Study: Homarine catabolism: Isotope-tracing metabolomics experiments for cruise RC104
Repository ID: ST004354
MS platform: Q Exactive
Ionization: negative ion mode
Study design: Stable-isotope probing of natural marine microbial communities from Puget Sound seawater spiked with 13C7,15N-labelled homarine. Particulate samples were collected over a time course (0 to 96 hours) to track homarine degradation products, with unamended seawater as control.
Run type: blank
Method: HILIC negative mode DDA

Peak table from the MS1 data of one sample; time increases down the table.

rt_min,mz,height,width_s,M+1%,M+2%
12.07,101.034,1.7e4,44,-,-
12.07,310.897,1.4e4,49,-,-
12.07,107.037,1.3e4,8,-,-
12.09,121.028,5.6e4,12,-,-
12.09,136.862,2.4e4,14,-,-
12.09,244.925,1.7e4,10,-,-
12.09,100.003,1.6e4,47,-,-
12.12,141.000,7.0e4,41,-,-
12.12,61.017,5.8e4,11,-,-
12.12,212.018,4.0e4,50,-,-
12.12,293.176,1.7e4,39,-,-
12.12,251.422,1.6e4,52,-,-
12.14,174.940,4.0e4,52,-,-
12.16,61.016,7.6e4,9,-,-
12.16,271.900,2.2e4,20,-,-
12.16,245.914,1.4e4,34,-,-
12.16,250.963,1.4e4,59,-,-
12.18,128.034,1.9e4,17,-,-
12.18,220.944,1.7e4,22,-,-
12.20,212.018,3.5e4,10,-,-
12.20,144.014,2.1e4,20,-,-
12.20,356.894,1.6e4,6,-,-
12.20,322.918,1.2e4,6,-,-
12.22,98.948,3.0e4,75,-,-
12.24,107.043,5.0e4,7,-,-
12.24,61.001,4.5e4,8,-,-
12.24,146.045,1.9e4,29,-,-
12.26,106.942,5.2e4,5,-,-
12.26,150.949,4.3e4,5,-,-
12.26,108.936,3.9e4,5,-,-
12.26,142.916,3.4e4,10,-,-
12.26,140.918,3.3e4,10,-,-
12.26,104.034,3.2e4,21,-,-
12.26,138.019,1.6e4,48,-,-
12.26,166.927,1.5e4,11,-,-
12.28,61.998,2.1e4,17,-,-
12.28,288.958,1.7e4,180,-,-
12.28,87.019,1.2e4,12,-,-
12.30,96.976,6.0e4,24,-,-
12.30,172.957,1.9e4,65,-,-
12.30,248.973,1.3e4,23,-,-
12.30,160.953,1.3e4,54,-,-
12.30,347.881,1.2e4,55,-,-
12.32,61.115,8.0e4,21,-,-
12.32,211.279,4.8e4,14,-,-
12.32,212.874,4.1e4,21,-,-
12.32,66.008,1.5e4,11,-,-
12.32,356.894,1.4e4,10,-,-
12.32,116.899,1.2e4,11,-,-
12.32,114.985,1.1e4,52,-,-
12.34,61.017,6.1e4,13,-,-
12.34,157.051,4.9e4,11,-,-
12.34,208.949,3.7e4,8,-,-
12.34,90.008,2.9e4,15,-,-
12.34,135.055,1.9e4,18,-,-
12.34,202.073,1.9e4,20,-,-
12.34,161.046,1.6e4,21,-,-
12.34,123.019,1.6e4,27,-,-
12.34,272.899,1.5e4,8,-,-
12.34,290.922,1.4e4,27,-,-
12.34,183.067,1.2e4,15,-,-
12.34,120.019,1.2e4,20,-,-
12.37,171.067,6.6e4,5,-,-
12.37,175.062,3.8e4,10,-,-
12.37,146.071,2.8e4,13,-,-
12.37,164.046,1.8e4,39,-,-
12.37,187.062,1.8e4,15,-,-
12.37,201.077,1.6e4,12,-,-
12.37,199.170,1.5e4,26,-,-
12.37,166.061,1.4e4,42,-,-
12.37,154.086,1.2e4,14,-,-
12.39,75.007,5.8e4,24,-,-
12.41,173.977,2.5e4,12,-,-
12.41,220.944,2.1e4,29,-,-
12.41,181.013,2.0e4,22,-,-
12.41,102.987,1.2e4,22,-,-
12.41,232.952,1.2e4,18,-,-
12.42,114.900,2.0e4,39,-,-
12.42,184.007,2.0e4,14,-,-
12.42,296.897,1.8e4,8,-,-
12.45,61.017,6.6e4,9,-,-
12.45,254.913,1.7e4,18,-,-
12.45,343.995,1.6e4,17,-,-
12.45,262.901,1.6e4,28,-,-
12.47,208.949,3.1e4,8,-,-
12.47,318.886,1.4e4,17,-,-
12.49,131.034,1.8e4,29,-,-
12.49,265.411,1.2e4,29,-,-
12.51,212.133,3.1e4,17,-,-
12.51,256.921,2.0e4,7,-,-
12.51,265.910,1.2e4,38,-,-
12.54,115.039,2.5e4,77,-,-
12.54,264.910,2.0e4,19,-,-
12.54,187.930,1.2e4,8,-,-
12.56,135.030,1.8e4,10,-,-
12.56,131.081,1.4e4,17,-,-
12.56,61.014,1.2e4,15,-,-
12.58,94.963,4.4e4,97,-,-
12.58,154.086,1.9e4,5,-,-
12.60,61.115,7.2e4,13,-,-
12.60,211.279,4.0e4,7,-,-
12.62,61.003,1.5e4,15,-,-
12.62,199.938,1.3e4,13,-,-
12.64,211.912,3.3e4,7,-,-
12.64,318.886,1.5e4,13,-,-
12.64,199.956,1.5e4,109,-,-
12.64,426.850,1.3e4,19,-,-
12.65,61.017,8.1e4,5,-,-
12.65,106.942,4.8e4,5,-,-
12.65,108.936,3.7e4,12,-,-
12.65,140.918,3.1e4,6,-,-
12.65,94.956,2.7e4,15,-,-
12.65,142.916,2.4e4,4,-,-
12.65,203.928,1.4e4,23,-,-
12.68,134.959,3.7e4,55,-,-
12.68,159.029,1.4e4,12,-,-
12.68,212.116,1.2e4,13,-,-
12.70,206.162,1.6e4,53,-,-
12.75,131.035,7.5e4,17,-,-
12.75,133.051,5.9e4,24,-,-
12.75,159.067,5.4e4,18,-,-
12.75,171.067,5.0e4,23,-,-
12.75,175.062,4.2e4,21,-,-
12.75,186.078,3.8e4,22,-,-
12.75,90.008,3.4e4,20,-,-
12.75,125.034,3.4e4,13,-,-
12.75,137.035,3.2e4,11,-,-
12.75,149.046,2.9e4,11,-,-
12.75,202.073,2.3e4,17,-,-
12.75,152.046,2.1e4,24,-,-
12.75,96.910,2.0e4,33,-,-
12.75,146.035,1.8e4,25,-,-
12.75,133.059,1.8e4,25,-,-
12.75,161.046,1.7e4,30,-,-
12.75,89.013,1.7e4,32,-,-
12.75,190.073,1.6e4,27,-,-
12.75,184.062,1.5e4,23,-,-
12.75,158.046,1.4e4,13,-,-
12.75,110.023,1.2e4,30,-,-
12.75,296.897,1.2e4,9,-,-
12.77,108.019,3.8e4,13,-,-
12.77,132.029,2.8e4,26,-,-
12.77,150.030,2.0e4,13,-,-
12.77,160.062,1.6e4,18,-,-
12.77,112.039,1.4e4,39,-,-
12.77,127.050,1.4e4,29,-,-
12.77,67.029,1.2e4,9,-,-
12.79,261.913,1.8e4,26,-,-
12.81,274.922,1.6e4,42,-,-
12.81,129.018,1.4e4,27,-,-
12.81,200.953,1.3e4,12,-,-
12.83,61.115,6.5e4,9,-,-
12.83,177.077,2.6e4,20,-,-
12.83,119.060,2.1e4,20,-,-
12.83,216.088,2.1e4,40,-,-
12.83,98.035,2.0e4,20,-,-
12.83,138.030,1.6e4,21,-,-
12.83,201.077,1.2e4,15,-,-
12.85,121.051,7.6e4,12,-,-
12.85,147.067,3.5e4,25,-,-
12.85,257.947,2.1e4,75,-,-
12.85,140.045,1.6e4,31,-,-
12.85,116.034,1.4e4,54,-,-
12.85,84.027,1.1e4,8,-,-
12.87,107.043,7.3e4,25,-,-
12.87,118.040,6.6e4,26,-,-
12.87,163.062,6.2e4,28,-,-
12.87,157.051,5.5e4,24,-,-
12.87,124.050,5.4e4,28,-,-
12.87,121.039,4.6e4,15,-,-
12.87,162.066,4.3e4,17,-,-
12.87,144.056,3.3e4,13,-,-
12.87,96.055,3.1e4,22,-,-
12.87,198.078,2.7e4,15,-,-
12.87,241.923,2.6e4,9,-,-
12.87,173.082,2.4e4,15,-,-
12.87,119.024,2.4e4,17,-,-
12.87,200.093,2.0e4,5,-,-
12.87,139.050,1.8e4,32,-,-
12.87,210.078,1.7e4,14,-,-
12.87,118.003,1.7e4,63,-,-
12.87,187.062,1.7e4,29,-,-
12.87,61.002,1.6e4,50,-,-
12.87,188.057,1.5e4,13,-,-
12.87,297.398,1.5e4,11,-,-
12.87,132.019,1.3e4,14,-,-
12.87,164.082,1.3e4,23,-,-
12.89,107.024,5.8e4,17,-,-
12.89,172.062,2.2e4,17,-,-
12.89,274.909,2.1e4,39,-,-
12.89,123.019,1.6e4,15,-,-
12.89,161.082,1.4e4,17,-,-
12.89,141.029,1.3e4,11,-,-
12.89,135.066,1.2e4,10,-,-
12.89,185.082,1.2e4,5,-,-
12.91,256.946,5.1e4,184,-,-
12.91,212.133,4.6e4,15,-,-
12.91,61.036,3.8e4,12,-,-
12.91,94.912,2.2e4,21,-,-
12.91,212.123,2.0e4,52,-,-
12.91,301.925,1.9e4,36,-,-
12.91,116.019,1.8e4,12,-,-
12.91,228.070,1.7e4,48,-,-
12.91,212.025,1.5e4,90,-,-
12.91,184.007,1.4e4,49,-,-
12.91,158.071,1.2e4,18,-,-
12.93,131.035,5.4e4,6,-,-
12.93,212.017,4.8e4,14,-,-
12.93,146.096,2.8e4,30,-,-
12.93,133.040,2.8e4,21,-,-
12.93,221.154,2.1e4,27,-,-
12.93,103.919,1.3e4,8,-,-
12.93,116.899,1.3e4,13,-,-
12.93,244.925,1.2e4,11,-,-
12.95,212.874,6.7e4,6,-,-
12.95,211.279,6.3e4,6,-,-
12.95,138.066,4.8e4,18,-,-
12.95,189.077,3.7e4,21,-,-
12.95,121.028,2.8e4,8,-,-
12.95,134.071,2.4e4,25,-,-
12.95,76.987,1.9e4,6,-,-
12.95,254.913,1.7e4,57,-,-
12.95,104.024,1.7e4,16,-,-
12.95,92.974,1.5e4,54,-,-
12.95,123.703,1.3e4,17,-,-
12.95,348.912,1.2e4,8,-,-
12.98,103.998,7.7e4,91,-,-
12.98,66.008,3.0e4,21,-,-
12.98,316.901,2.7e4,53,-,-
12.98,61.036,2.5e4,30,-,-
12.98,114.018,2.4e4,10,-,-
13.00,208.949,4.2e4,40,-,-
13.00,270.066,3.2e4,27,-,-
13.00,164.938,2.8e4,19,-,-
13.00,318.886,1.9e4,18,-,-
13.00,262.901,1.7e4,29,-,-
13.00,61.021,1.4e4,29,-,-
13.00,130.050,1.2e4,20,-,-
13.01,212.131,4.2e4,34,-,-
13.01,147.029,3.9e4,35,-,-
13.01,232.964,1.6e4,40,-,-
13.01,267.902,1.5e4,23,-,-
13.01,273.925,1.5e4,45,-,-
13.03,61.998,3.6e4,16,-,-
13.03,94.992,2.6e4,64,-,-
13.03,101.023,1.9e4,33,-,-
13.05,94.963,5.0e4,26,-,-
13.05,61.016,3.6e4,15,-,-
13.05,125.899,1.6e4,15,-,-
13.07,290.922,1.3e4,47,-,-
13.09,61.115,7.2e4,9,-,-
13.09,76.997,2.2e4,28,-,-
13.09,340.916,1.8e4,41,-,-
13.11,211.279,5.6e4,15,-,-
13.11,261.913,2.5e4,9,-,-
13.11,256.423,1.4e4,29,-,-
13.14,298.903,1.8e4,28,-,-
13.14,253.924,1.7e4,61,-,-
13.14,117.091,1.7e4,74,-,-
13.14,304.886,1.5e4,31,-,-
13.14,319.387,1.4e4,9,-,-
13.14,326.875,1.3e4,10,-,-
13.16,306.900,1.1e4,17,-,-
13.18,61.036,4.6e4,23,-,-
13.18,274.909,2.3e4,8,-,-
13.18,136.978,2.0e4,48,-,-
13.18,211.786,1.9e4,43,-,-
13.18,212.362,1.3e4,9,-,-
13.20,230.967,3.2e4,86,-,-
13.20,245.913,1.6e4,30,-,-
13.20,229.915,1.6e4,18,-,-
13.20,262.912,1.3e4,37,-,-
13.20,94.913,1.3e4,48,-,-
13.22,222.929,3.9e4,98,-,-
13.22,212.237,3.0e4,22,-,-
13.22,146.035,1.7e4,41,-,-
13.22,316.894,1.6e4,30,-,-
13.22,347.881,1.6e4,27,-,-
13.22,211.067,1.4e4,23,-,-
13.22,121.003,1.2e4,11,-,-
13.22,221.154,1.2e4,23,-,-
13.22,95.060,1.2e4,14,-,-
13.24,212.874,5.7e4,15,-,-
13.24,68.013,5.5e4,24,-,-
13.24,107.024,5.5e4,10,-,-
13.24,96.055,3.2e4,27,-,-
13.24,152.046,2.0e4,11,-,-
13.24,61.025,1.8e4,29,-,-
13.24,135.066,1.8e4,9,-,-
13.24,104.024,1.3e4,34,-,-
13.24,265.411,1.3e4,25,-,-
13.24,84.019,1.2e4,29,-,-
13.26,131.035,7.8e4,29,-,-
13.26,138.066,4.7e4,6,-,-
13.26,162.066,4.6e4,14,-,-
13.26,99.019,4.4e4,115,-,-
13.26,66.008,3.4e4,9,-,-
13.26,144.056,2.8e4,10,-,-
13.26,61.002,2.0e4,26,-,-
13.26,184.062,1.8e4,33,-,-
13.26,98.035,1.8e4,17,-,-
13.26,123.019,1.7e4,28,-,-
13.26,158.046,1.2e4,22,-,-
13.26,200.093,1.2e4,23,-,-
13.26,174.066,1.1e4,13,-,-
13.30,271.901,2.2e4,31,-,-
13.30,115.002,2.0e4,27,-,-
13.30,263.412,1.3e4,13,-,-
13.30,61.009,1.2e4,25,-,-
13.33,80.964,6.2e4,160,-,-
13.33,121.028,3.9e4,14,-,-
13.33,144.974,2.9e4,10,-,-
13.33,264.911,2.3e4,33,-,-
13.33,127.050,1.8e4,30,-,-
13.33,227.057,1.6e4,9,-,-
13.33,122.966,1.2e4,36,-,-
13.35,61.002,1.4e4,31,-,-
13.35,110.024,1.3e4,43,-,-
13.38,61.016,3.3e4,5,-,-
13.38,220.944,2.0e4,84,-,-
13.38,302.921,1.3e4,29,-,-
13.38,100.945,1.3e4,23,-,-
13.39,190.073,1.7e4,24,-,-
13.39,348.881,1.2e4,18,-,-
13.39,258.911,1.2e4,15,-,-
13.39,133.059,1.1e4,10,-,-
13.42,212.017,3.9e4,40,-,-
13.42,207.952,3.9e4,123,-,-
13.42,125.898,1.5e4,20,-,-
13.43,191.093,1.5e4,23,-,-
13.43,150.030,1.5e4,19,-,-
13.43,61.027,1.2e4,9,-,-
13.46,165.018,8.4e4,23,-,-
13.46,116.019,1.6e4,72,-,-
13.46,284.268,1.4e4,38,-,-
13.48,133.013,7.5e4,28,-,-
13.48,94.029,2.3e4,13,-,-
13.48,94.003,2.1e4,27,-,-
13.48,161.046,1.9e4,17,-,-
13.48,216.088,1.6e4,11,-,-
13.48,98.035,1.6e4,17,-,-
13.48,116.034,1.3e4,19,-,-
13.48,120.019,1.3e4,30,-,-
13.50,121.028,4.0e4,17,-,-
13.50,300.924,2.6e4,168,-,-
13.50,293.176,1.6e4,82,-,-
13.52,89.013,1.8e4,18,-,-
13.52,119.060,1.6e4,23,-,-
13.52,157.000,1.4e4,75,-,-
13.52,175.024,1.4e4,23,-,-
13.54,241.923,3.1e4,6,-,-
13.54,171.138,1.9e4,33,-,-
13.54,242.922,1.6e4,26,-,-
13.54,426.850,1.5e4,23,-,-
13.54,199.170,1.5e4,20,-,-
13.57,272.924,4.4e4,93,-,-
13.57,198.955,4.1e4,118,-,-
13.57,173.046,1.9e4,48,-,-
13.57,355.870,1.6e4,11,-,-
13.57,140.045,1.2e4,41,-,-
13.57,139.050,1.2e4,23,-,-
13.58,94.963,5.0e4,67,-,-
13.58,208.949,4.6e4,37,-,-
13.58,348.913,1.3e4,45,-,-
13.58,128.034,1.2e4,58,-,-
13.60,194.969,1.7e4,22,-,-
13.60,196.946,1.3e4,12,-,-
13.60,152.985,1.2e4,24,-,-
13.62,150.958,4.8e4,111,-,-
13.64,274.945,2.0e4,62,-,-
13.64,290.922,1.7e4,45,-,-
13.64,157.011,1.6e4,23,-,-
13.64,211.067,1.4e4,16,-,-
13.64,146.054,1.2e4,22,-,-
13.66,318.886,2.0e4,22,62,-
13.66,356.894,1.7e4,20,-,-
13.66,267.902,1.7e4,28,-,-
13.66,228.933,1.6e4,7,-,-
13.66,61.026,1.2e4,10,-,-
13.66,266.941,1.2e4,9,-,-
13.69,149.962,4.4e4,167,-,-
13.69,255.923,1.9e4,44,-,-
13.69,232.924,1.7e4,26,-,-
13.69,125.899,1.4e4,32,-,-
13.69,212.362,1.2e4,49,-,-
13.71,61.017,7.9e4,9,-,-
13.71,142.962,2.5e4,64,-,-
13.71,105.935,1.8e4,50,-,-
13.73,251.422,1.4e4,6,-,-
13.73,158.955,1.3e4,77,-,-
13.73,327.874,1.3e4,18,-,-
13.73,220.938,1.1e4,12,-,-
13.75,319.885,1.5e4,8,-,-
13.77,103.002,6.6e4,38,-,-
13.77,263.911,3.9e4,10,-,-
13.77,109.076,1.7e4,68,-,-
13.77,118.003,1.7e4,15,-,-
13.80,141.000,6.9e4,20,-,-
13.80,88.039,5.9e4,163,-,-
13.80,190.918,3.6e4,85,-,-
